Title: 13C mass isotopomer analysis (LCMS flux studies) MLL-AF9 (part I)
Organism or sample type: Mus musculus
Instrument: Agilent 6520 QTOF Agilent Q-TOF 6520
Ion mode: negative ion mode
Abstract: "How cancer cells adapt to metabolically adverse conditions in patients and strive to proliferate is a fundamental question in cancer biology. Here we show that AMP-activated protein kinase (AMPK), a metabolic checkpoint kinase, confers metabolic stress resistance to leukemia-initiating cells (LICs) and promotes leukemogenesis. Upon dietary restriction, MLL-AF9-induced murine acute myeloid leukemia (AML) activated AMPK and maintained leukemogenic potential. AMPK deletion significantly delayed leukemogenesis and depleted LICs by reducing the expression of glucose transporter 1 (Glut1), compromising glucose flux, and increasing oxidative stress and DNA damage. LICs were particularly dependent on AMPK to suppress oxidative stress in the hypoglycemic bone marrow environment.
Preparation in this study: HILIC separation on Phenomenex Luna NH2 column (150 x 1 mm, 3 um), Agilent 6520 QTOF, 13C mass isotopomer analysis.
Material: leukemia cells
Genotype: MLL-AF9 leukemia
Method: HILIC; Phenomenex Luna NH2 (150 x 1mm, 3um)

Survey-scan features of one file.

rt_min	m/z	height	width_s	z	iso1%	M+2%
18.32	659.307	3.3e3	11	-	-	-
18.32	378.947	3.0e3	10	-	-	-
18.35	515.945	1.8e3	8	1	17	77
18.35	347.087	1.6e3	24	-	-	-
18.35	488.273	1.4e3	17	-	-	-
18.37	443.125	1.9e3	9	-	-	-
18.37	660.311	1.4e3	12	-	-	-
18.39	553.903	1.4e3	11	-	-	-
18.39	531.283	1.2e3	81	-	-	-
18.39	471.256	1.2e3	46	-	-	-
18.40	479.971	3.6e3	9	1	36	-
18.40	444.237	1.6e3	50	-	-	-
18.40	317.097	1.2e3	47	-	-	-
18.42	652.045	2.7e3	10	1	29	-
18.42	690.000	1.6e3	10	-	-	-
18.44	519.932	5.7e3	9	-	-	-
18.44	805.987	5.1e3	4	-	-	-
18.44	997.014	2.2e3	20	-	-	-
18.44	402.010	2.2e3	11	-	-	-
18.44	593.863	1.4e3	7	-	-	-
18.44	503.956	1.3e3	9	-	-	-
18.50	766.105	3.4e3	21	-	-	-
18.54	804.061	1.8e3	25	1	30	-
18.54	443.131	1.4e3	33	-	-	-
18.57	382.547	2.1e3	21	-	-	-
18.57	587.973	1.6e3	11	1	36	-
18.59	402.994	6.2e3	15	1	19	-
18.59	601.896	4.0e3	13	1	26	80
18.59	657.829	3.9e3	16	1	23	-
18.59	558.872	3.6e3	15	1	18	25
18.59	639.856	3.5e3	14	1	23	52
18.59	346.057	3.3e3	16	-	-	-
18.59	715.786	1.6e3	14	-	-	-
18.59	134.046	1.6e3	16	-	-	-
18.59	713.789	1.6e3	13	-	-	-
18.59	217.004	1.6e3	24	-	-	-
18.59	516.970	1.3e3	9	2	51	-
18.59	389.116	1.2e3	10	-	-	-
18.60	655.831	6.1e3	16	-	-	-
18.60	158.924	4.6e3	15	-	-	-
